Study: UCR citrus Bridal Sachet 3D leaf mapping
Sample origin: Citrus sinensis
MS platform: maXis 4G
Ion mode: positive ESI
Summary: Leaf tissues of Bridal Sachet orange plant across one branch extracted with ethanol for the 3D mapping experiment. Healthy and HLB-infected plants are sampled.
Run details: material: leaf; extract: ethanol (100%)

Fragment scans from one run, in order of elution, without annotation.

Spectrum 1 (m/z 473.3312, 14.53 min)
89.054 (100); 113.130 (39); 121.062 (61); 133.086 (49); 166.089 (31); 177.113 (56); 209.118 (41); 221.144 (36); 232.133 (28); 233.190 (45); 265.170 (32); 277.217 (36); 282.182 (34); 315.192 (37); 411.231 (37); 459.280 (36); 467.294 (30); 471.331 (59)

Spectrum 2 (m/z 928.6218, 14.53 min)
87.041 (6); 89.058 (4); 133.083 (11); 147.079 (3); 226.951 (8); 233.189 (19); 234.183 (3); 277.220 (15); 287.145 (4); 347.171 (4); 557.623 (7); 625.365 (4); 757.473 (5); 758.471 (4); 801.505 (4); 911.578 (5); 911.602 (4); 928.623 (100)

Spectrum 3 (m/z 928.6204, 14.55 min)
87.040 (9); 89.055 (17); 121.068 (6); 133.083 (13); 147.075 (9); 149.094 (9); 177.115 (5); 216.922 (11); 219.119 (4); 226.952 (9); 233.188 (20); 234.190 (5); 242.933 (5); 243.080 (5); 277.215 (16); 801.497 (5); 911.591 (5); 928.616 (100)

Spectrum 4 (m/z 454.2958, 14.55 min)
177.117 (8); 187.064 (6); 188.104 (7); 210.116 (13); 232.129 (7); 233.192 (6); 234.182 (6); 324.235 (8); 336.187 (7); 363.168 (9); 389.208 (9); 407.215 (8); 445.275 (22); 451.233 (9); 451.293 (100); 452.273 (9); 452.309 (11); 454.293 (10)

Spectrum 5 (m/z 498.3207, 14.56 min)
89.057 (6); 90.973 (9); 121.062 (5); 133.085 (9); 158.963 (13); 165.090 (4); 210.118 (7); 226.952 (38); 233.191 (6); 430.770 (5); 431.274 (8); 433.242 (5); 486.829 (8); 487.328 (6); 489.814 (6); 495.321 (100); 496.255 (5); 496.322 (22)

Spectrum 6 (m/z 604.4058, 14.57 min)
87.052 (14); 89.056 (27); 122.064 (14); 145.062 (14); 200.955 (22); 210.121 (22); 226.950 (17); 233.188 (14); 235.970 (14); 254.149 (22); 277.218 (41); 471.348 (14); 527.821 (14); 537.334 (14); 601.339 (20); 601.882 (33); 602.348 (23); 604.405 (100)

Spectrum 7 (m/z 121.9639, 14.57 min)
121.065 (6); 121.963 (100); 122.067 (4); 122.102 (5); 122.158 (6)

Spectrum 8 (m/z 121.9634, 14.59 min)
121.962 (100)

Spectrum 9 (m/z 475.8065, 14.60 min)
89.056 (79); 133.085 (100); 165.085 (21); 177.111 (41); 200.951 (20); 210.112 (23); 277.217 (26); 287.178 (24); 353.227 (30); 408.740 (26); 411.226 (59); 411.735 (60); 451.212 (20); 459.279 (95); 464.820 (47); 467.289 (69); 469.259 (23); 475.804 (28)

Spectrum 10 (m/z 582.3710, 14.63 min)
87.040 (5); 133.085 (3); 155.069 (3); 172.062 (4); 177.114 (4); 210.117 (3); 221.130 (3); 252.979 (3); 253.100 (3); 254.150 (4); 308.892 (3); 375.199 (4); 524.703 (3); 562.405 (4); 574.879 (8); 575.379 (5); 579.424 (5); 582.373 (100)

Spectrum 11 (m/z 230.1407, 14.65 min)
117.955 (7); 124.083 (6); 125.081 (6); 136.962 (4); 146.988 (5); 147.090 (4); 148.086 (6); 149.080 (7); 163.964 (5); 171.094 (5); 172.082 (5); 183.977 (5); 188.981 (5); 189.112 (14); 193.083 (4); 206.932 (7); 211.128 (8); 230.142 (100)

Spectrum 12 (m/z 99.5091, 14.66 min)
88.001 (53); 89.000 (9); 92.946 (12); 97.006 (100); 98.003 (36)

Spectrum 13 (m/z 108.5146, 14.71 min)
85.003 (10); 85.996 (10); 87.001 (54); 95.012 (10); 96.007 (100); 97.006 (16); 98.010 (10); 99.950 (7); 105.011 (10); 106.015 (18); 107.008 (12)

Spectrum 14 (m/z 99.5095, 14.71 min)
74.940 (3); 78.995 (18); 87.001 (12); 88.000 (38); 96.006 (14); 97.006 (100); 97.045 (5); 98.005 (28)

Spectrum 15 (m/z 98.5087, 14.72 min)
77.994 (9); 78.995 (6); 82.914 (3); 82.993 (4); 87.000 (100); 88.001 (7); 88.017 (7); 90.945 (6); 95.985 (4); 96.006 (97); 97.007 (48)

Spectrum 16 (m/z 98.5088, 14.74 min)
77.994 (2); 87.001 (100); 88.000 (7); 90.944 (3); 96.006 (65); 96.986 (3); 97.008 (7)

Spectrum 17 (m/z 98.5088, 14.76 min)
77.997 (4); 78.050 (5); 82.993 (3); 86.003 (4); 87.001 (100); 88.001 (6); 90.944 (18); 95.005 (4); 96.006 (81); 97.005 (15)

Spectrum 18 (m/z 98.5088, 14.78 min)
87.000 (97); 87.038 (5); 87.079 (4); 88.003 (7); 90.942 (11); 92.946 (7); 95.008 (3); 95.982 (6); 96.006 (100); 97.008 (26)

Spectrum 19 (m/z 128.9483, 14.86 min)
88.948 (26); 112.956 (15); 116.984 (29); 118.934 (16); 121.949 (27); 128.949 (100)

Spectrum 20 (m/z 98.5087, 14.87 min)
77.997 (9); 87.000 (100); 87.088 (2); 90.001 (2); 90.945 (8); 92.893 (1); 95.005 (1); 96.006 (68); 97.007 (2)

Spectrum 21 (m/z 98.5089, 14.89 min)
77.996 (3); 86.001 (2); 87.000 (100); 88.002 (2); 90.943 (2); 94.005 (1); 96.006 (89); 96.037 (2); 97.004 (2)

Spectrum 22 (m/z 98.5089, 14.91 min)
76.995 (1); 77.995 (5); 86.003 (1); 87.001 (100); 87.045 (1); 88.002 (3); 90.942 (4); 95.009 (2); 96.006 (92); 96.135 (2); 97.009 (7)

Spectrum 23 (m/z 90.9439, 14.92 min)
77.995 (9); 79.014 (7); 87.001 (100); 88.003 (27)

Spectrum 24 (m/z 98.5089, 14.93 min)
77.995 (5); 87.001 (100); 87.047 (1); 88.003 (1); 90.936 (2); 91.884 (1); 96.005 (45); 97.007 (5)

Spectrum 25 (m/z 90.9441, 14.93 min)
77.999 (8); 85.019 (12); 87.001 (100); 87.981 (8); 88.000 (35); 89.059 (6); 90.943 (30)

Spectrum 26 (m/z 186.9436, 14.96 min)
105.931 (27); 106.936 (12); 115.956 (15); 118.940 (19); 123.939 (21); 128.947 (17); 136.952 (42); 141.963 (19); 145.929 (21); 153.954 (19); 159.968 (25); 160.971 (20); 161.959 (14); 161.977 (18); 162.993 (12); 163.940 (100); 163.965 (12); 181.946 (69)

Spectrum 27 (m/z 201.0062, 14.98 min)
90.945 (25); 107.936 (19); 117.944 (15); 125.960 (14); 128.950 (49); 130.944 (16); 135.941 (14); 141.959 (21); 142.958 (15); 146.960 (58); 153.953 (29); 155.966 (15); 158.965 (68); 160.968 (32); 163.942 (15); 176.973 (100); 177.960 (30); 185.994 (18)

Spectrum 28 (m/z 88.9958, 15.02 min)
77.994 (3); 83.990 (5); 87.001 (100)

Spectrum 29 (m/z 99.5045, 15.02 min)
87.001 (100); 87.065 (12); 87.099 (14); 90.946 (7); 96.007 (42)
